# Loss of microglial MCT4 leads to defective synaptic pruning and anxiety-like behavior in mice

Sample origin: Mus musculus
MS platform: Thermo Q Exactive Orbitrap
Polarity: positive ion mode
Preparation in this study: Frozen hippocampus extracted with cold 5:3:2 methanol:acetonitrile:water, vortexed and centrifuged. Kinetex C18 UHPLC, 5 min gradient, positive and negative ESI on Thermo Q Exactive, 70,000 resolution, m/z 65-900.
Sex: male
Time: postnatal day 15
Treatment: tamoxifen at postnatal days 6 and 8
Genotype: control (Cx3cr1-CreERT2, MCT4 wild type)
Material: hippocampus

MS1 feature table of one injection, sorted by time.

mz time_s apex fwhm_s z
120.015 89 4.5e4 10 -
133.927 89 4.3e4 2 -
89.002 89 3.7e4 7 -
82.019 89 3.6e4 10 -
212.000 89 3.5e4 3 -
130.492 89 3.3e4 4 -
213.185 89 3.2e4 13 -
189.980 89 3.1e4 9 -
106.992 89 2.9e4 3 -
142.962 89 2.0e5 56 -
304.893 89 1.6e5 34 -
105.520 89 7.4e4 10 -
355.876 89 7.0e4 12 -
169.123 89 5.0e4 17 -
151.938 89 4.6e4 29 -
182.996 89 4.5e4 9 -
269.284 89 3.9e4 18 -
199.076 89 3.7e4 5 -
129.091 89 3.5e4 4 -
237.955 89 3.5e4 6 -
204.919 89 3.5e4 3 -
199.133 89 3.4e4 7 -
131.969 90 4.2e4 2 -
195.122 90 4.2e4 6 -
132.066 91 3.8e4 16 -
94.547 91 3.5e4 9 -
127.039 91 2.9e4 3 -
154.984 91 1.4e5 10 -
283.263 91 9.6e4 66 -
182.978 91 9.2e4 4 -
285.893 91 5.8e4 17 -
130.978 91 5.1e4 51 -
167.977 91 4.6e4 23 -
125.038 91 3.4e4 7 -
129.959 91 3.2e4 11 -
127.112 91 3.2e4 5 -
143.963 91 3.1e4 2 -
165.983 91 3.0e4 2 -
165.091 91 2.7e4 3 -
84.056 91 1.4e5 67 -
93.016 91 3.9e4 5 -
121.101 91 3.5e4 6 -
143.107 91 3.0e4 4 -
227.164 91 2.5e4 2 -
211.169 92 3.7e4 11 -
124.087 92 3.4e4 13 -
113.969 92 5.5e4 17 -
123.965 92 3.1e4 4 -
161.974 92 2.7e4 3 -
87.004 92 4.6e5 31 -
68.993 93 2.7e5 2 -
103.050 93 1.1e5 71 -
108.518 93 7.1e4 7 -
77.001 93 4.9e4 13 -
190.979 93 3.8e4 6 -
151.112 93 2.9e4 3 -
130.492 93 3.3e4 4 -
100.529 93 3.2e4 2 -
109.515 93 2.4e4 2 -
183.985 93 1.2e5 5 -
107.517 93 6.6e4 44 -
132.048 93 4.2e4 17 -
123.117 93 4.1e4 24 -
181.015 93 3.6e4 5 -
143.082 94 6.1e4 17 -
141.953 94 4.5e4 2 -
136.076 94 4.3e4 16 -
382.837 94 3.4e4 2 -
125.961 94 3.0e4 3 -
224.996 94 2.9e4 4 -
140.982 94 2.6e4 2 -
155.070 94 4.2e4 29 -
104.107 95 1.7e5 9 -
331.915 95 4.9e4 25 -
112.520 95 4.1e4 2 -
109.065 95 3.4e4 5 -
176.972 95 2.7e5 42 -
154.985 95 1.1e5 4 -
95.086 95 7.2e4 59 -
226.016 95 4.7e4 10 -
181.122 95 4.0e4 20 -
138.986 95 3.6e4 2 -
167.982 95 2.6e4 3 -
110.016 95 1.7e5 11 -
113.960 95 1.4e5 9 -
182.977 95 9.5e4 6 -
111.023 95 8.5e4 6 -
134.973 95 8.1e4 51 -
183.138 95 3.7e4 10 -
228.232 95 3.2e4 5 -
104.512 95 3.0e4 5 -
72.045 95 2.9e4 5 -
227.201 96 5.2e4 27 -
182.962 96 4.3e4 25 -
189.980 96 3.4e4 4 -
106.029 96 3.3e4 3 -
150.996 96 3.0e4 5 -
269.921 96 2.7e4 3 -
169.123 96 4.1e4 10 -
97.040 96 3.6e4 18 -
85.028 96 2.3e4 3 -
241.216 96 4.3e4 25 -
154.059 96 3.1e4 6 -
119.025 96 2.9e4 3 -
186.956 97 4.5e5 43 -
236.939 97 1.6e5 34 -
140.962 97 9.6e4 54 -
156.966 97 8.1e4 33 -
124.039 97 7.4e4 16 -
85.065 97 6.6e4 60 -
277.965 97 4.7e4 38 -
269.284 97 4.6e4 7 -
141.051 97 4.4e4 6 -
199.133 97 4.0e4 7 -
288.942 97 3.9e4 11 -
217.105 97 3.6e4 7 -
123.965 97 2.7e4 4 -
382.837 97 2.7e4 2 -
165.091 97 2.7e4 3 -
116.962 97 1.6e5 52 -
99.514 97 6.7e4 17 -
180.160 97 3.7e4 24 -
138.991 97 2.9e4 4 -
269.247 97 2.7e4 5 -
112.510 97 4.2e4 4 -
143.959 97 4.0e4 10 -
193.123 97 2.9e4 3 -
169.007 97 2.5e4 3 -
140.068 98 6.2e4 8 -
129.959 98 3.4e4 4 -
187.964 98 3.3e4 8 -
113.960 98 1.4e5 14 -
146.962 98 7.8e4 29 -
98.518 98 4.1e4 10 -
199.076 98 3.5e4 3 -
133.979 98 2.6e4 5 -
125.096 99 4.5e4 36 -
119.037 99 3.4e4 3 -
131.969 99 3.3e4 4 -
82.019 99 3.1e4 4 -
158.081 99 2.6e4 4 -
176.056 99 1.1e5 4 -
133.975 99 8.8e4 4 -
109.065 99 3.5e4 3 -
159.006 99 3.0e4 3 -
100.024 99 2.9e4 3 -
142.991 99 2.7e4 3 -
224.128 99 3.7e5 10 1
90.529 99 6.2e4 3 -
100.014 99 5.4e4 22 -
77.043 99 4.6e4 10 -
120.015 99 4.3e4 5 -
271.001 99 4.3e4 2 -
391.284 99 3.7e4 11 -
318.887 99 3.6e4 4 -
159.102 99 3.4e4 3 -
157.123 99 2.9e4 7 -
227.164 99 2.7e4 6 -
117.970 99 2.5e4 4 -
215.016 100 1.0e5 5 -
287.980 100 9.0e4 4 -
242.100 100 1.9e5 5 -
305.098 100 1.9e5 2 -
322.077 100 1.2e5 2 -
327.080 100 7.5e4 2 -
200.526 100 4.4e4 2 -
121.101 100 3.9e4 9 -
202.107 100 3.5e4 2 -
153.128 100 3.1e4 6 -
199.170 100 2.8e4 2 -
111.023 100 9.5e4 6 -
158.036 100 7.7e4 3 -
178.549 100 5.5e4 3 -
135.044 100 5.0e4 1 -
98.961 100 3.3e4 2 -
158.045 100 2.6e4 3 -
77.999 101 6.7e5 59 -
384.115 101 2.2e5 1 -
125.071 101 8.5e4 20 -
139.076 101 7.2e4 29 -
238.144 101 5.6e4 1 -
112.520 101 5.0e4 2 -
173.117 101 4.7e4 29 -
127.112 101 3.6e4 3 -
170.961 101 3.3e4 6 -
185.154 101 2.6e4 3 -
247.167 101 1.3e5 1 -
97.065 101 4.7e4 34 -
139.112 101 3.2e4 9 -
208.133 101 2.7e5 2 -
151.076 101 3.1e4 9 -
210.128 102 1.6e5 69 -
189.124 102 1.2e5 1 -
182.979 102 8.6e4 7 -
131.979 102 5.7e4 7 -
132.102 102 5.3e4 2 -
114.017 102 4.9e4 2 -
183.982 102 4.9e4 11 -
141.051 102 4.5e4 2 -
190.979 102 3.4e4 4 -
100.112 102 7.8e4 2 -
166.087 102 6.9e4 2 -
239.149 102 5.6e5 1 -
141.983 102 3.7e5 20 -
232.155 102 3.7e5 2 -
136.062 102 3.5e5 2 -
72.937 102 2.6e5 16 -
96.961 102 1.6e5 65 -
136.112 102 1.3e5 6 -
190.993 102 5.9e4 13 -
326.920 102 5.5e4 17 -
199.181 102 5.2e4 29 -
139.999 102 4.9e4 2 -
176.074 103 6.7e5 1 -
229.155 103 6.4e5 1 -
120.081 103 8.5e4 3 -
144.081 103 4.4e5 1 -
118.065 103 3.1e5 1 -
261.144 103 2.0e5 1 -
183.102 103 1.8e5 2 -
231.170 103 9.3e4 1 -
101.060 103 9.2e4 30 -
150.128 103 6.7e5 4 1
100.076 103 1.1e5 8 -
150.996 103 6.2e4 3 -
344.228 104 3.4e5 1 -
229.137 104 8.6e4 1 -
388.254 104 2.8e5 1 -
157.083 104 1.6e5 3 -
110.023 104 5.0e5 9 -
110.016 104 4.9e5 5 -
200.996 104 3.3e5 10 -
225.110 104 2.2e5 2 -
174.999 104 1.3e5 4 -
158.097 104 1.2e5 2 -
167.107 104 1.1e5 5 -
110.013 104 8.5e4 7 -
99.081 104 8.3e4 3 -
68.993 105 5.4e5 10 -
88.509 105 4.9e5 6 -
163.133 105 4.6e5 69 -
328.915 105 3.6e5 16 -
102.533 105 2.7e5 7 -
167.999 105 2.5e5 9 -
195.994 105 2.0e5 16 -
90.507 105 1.9e5 8 -
74.097 105 1.7e5 7 -
122.097 105 1.6e5 8 -
90.005 105 1.2e5 3 -
112.520 105 1.2e5 6 -
91.505 105 8.9e4 10 -
190.090 105 3.0e5 2 -
111.985 105 2.8e5 25 -
159.084 105 2.1e5 34 -
110.015 105 1.8e5 3 -
143.011 105 1.4e5 6 -
119.025 105 1.2e5 8 -
119.037 105 6.0e4 2 -
114.091 105 6.2e5 1 -
169.978 105 5.0e5 10 -
208.040 105 5.0e5 8 -
153.994 105 4.8e5 9 -
113.071 105 3.3e5 18 -
185.115 105 2.9e5 44 -
140.986 105 2.3e5 13 -
181.988 105 2.1e5 29 -
124.087 105 1.7e5 4 -
107.070 105 1.1e5 67 -
94.546 105 9.6e4 9 -
127.967 105 7.5e4 7 -
135.992 105 6.9e4 10 -
174.128 105 6.5e4 5 -
130.509 105 5.5e4 3 -
212.012 106 2.2e5 8 -
178.991 106 1.3e5 9 -
117.066 106 9.8e4 13 -
599.548 106 6.9e4 2 -
157.989 106 4.7e5 9 -
155.987 106 2.4e5 9 -
90.007 106 1.9e5 10 -
149.024 106 1.2e5 3 -
89.008 106 1.1e5 9 -
137.000 106 8.3e4 10 -
178.159 106 7.0e4 5 -
169.006 106 6.0e4 8 -
115.076 106 5.2e4 2 -
170.118 106 1.4e5 1 -
400.035 106 9.5e4 6 3
153.091 106 8.1e4 18 -
150.996 106 6.6e4 5 -
95.086 106 4.9e4 4 -
251.125 107 9.7e4 2 -
211.133 107 6.3e4 1 -
89.060 107 4.2e4 4 -
223.142 107 6.3e5 1 -
146.981 107 5.4e5 12 -
212.143 107 4.9e5 73 -
90.009 107 4.7e5 10 -
171.149 107 4.7e5 69 1
213.983 107 3.8e5 9 -
109.524 107 3.7e5 8 -
158.986 107 3.6e5 10 -
215.979 107 3.4e5 1 -
176.144 107 2.9e5 4 -
239.175 107 2.7e5 3 -
199.015 107 2.4e5 9 -
113.017 107 2.2e5 8 -
102.091 107 1.8e5 2 -
118.032 107 1.7e5 3 -
300.278 107 1.7e5 5 -
300.528 107 1.7e5 5 -
130.522 107 1.5e5 9 -
164.067 107 1.4e5 5 -
198.017 107 1.1e5 2 -
125.096 107 7.8e4 4 -
173.078 107 6.8e4 3 -
124.059 107 5.9e4 4 -
247.167 107 5.7e4 8 -
166.991 107 5.5e4 5 -
140.068 107 5.4e4 5 -
80.050 107 5.2e4 7 -
129.959 107 4.1e4 2 -
97.040 107 4.1e4 1 -
99.081 107 4.0e4 4 -
100.112 107 3.7e4 6 -
88.509 107 4.0e5 1 -
171.099 107 3.0e5 2 -
116.107 107 1.9e5 7 -
124.544 107 1.3e5 6 -
123.046 107 1.0e5 5 -
132.035 107 8.9e4 4 -
119.523 107 7.3e4 4 -
165.983 107 7.0e4 5 -
202.126 107 6.5e4 2 -
226.012 107 5.9e4 4 -
201.991 107 4.8e4 3 -
77.043 107 4.6e4 4 -
83.517 107 4.2e4 3 -
198.128 108 4.8e5 2 1
97.065 108 4.2e4 2 -
218.064 108 4.5e5 2 2
165.076 108 4.4e5 1 -
68.993 108 4.3e5 1 -
260.022 108 3.6e5 1 -
180.022 108 2.3e5 9 -
111.023 108 2.0e5 3 -
107.086 108 1.7e5 1 -
91.006 108 1.4e5 10 -
210.078 108 1.2e5 1 -
112.520 108 1.1e5 3 -
183.010 108 1.1e5 10 -
119.086 108 9.7e4 2 -
115.964 108 9.7e4 4 -
195.020 108 9.5e4 6 -
179.014 108 9.3e4 5 -
163.991 108 8.8e4 7 -
468.308 108 7.2e4 3 -
207.018 108 6.1e4 6 -
181.123 108 5.0e4 5 -
144.102 108 4.8e4 5 -
227.128 108 4.7e4 4 -
183.982 108 4.6e4 3 -
139.998 108 4.2e4 3 -
125.060 108 3.9e4 3 -
123.049 109 5.5e5 7 -
213.142 109 5.0e5 4 1
194.115 109 4.3e5 1 -
172.133 109 4.3e5 2 -
88.509 109 3.9e5 2 -
223.988 109 3.6e5 14 -
194.022 109 3.1e5 8 -
197.551 109 2.5e5 1 -
181.015 109 2.3e5 11 -
189.565 109 2.3e5 1 -
90.507 109 1.9e5 2 -
112.021 109 1.4e5 3 -
115.077 109 1.0e5 4 -
129.055 109 8.7e4 2 -
199.181 109 6.1e4 2 -
110.030 109 6.1e4 4 -
84.081 109 5.3e4 5 -
124.957 109 4.5e4 3 -
173.117 109 4.2e4 1 -
157.086 109 3.2e4 3 -
132.531 109 3.1e5 11 -
615.404 109 2.2e5 1 1
129.536 109 1.0e5 8 -
109.101 109 9.3e4 2 -
121.101 109 4.3e4 3 -
132.048 109 4.1e4 3 -
114.558 109 4.1e4 3 -
92.037 109 3.0e4 4 -
296.147 109 1.4e5 3 -
131.035 109 1.2e5 10 -
190.957 109 6.4e4 8 -
112.520 109 6.3e4 4 -
200.013 109 5.4e4 4 -
288.641 109 5.2e4 6 -
127.023 109 4.3e4 5 -
257.168 109 4.1e4 3 -
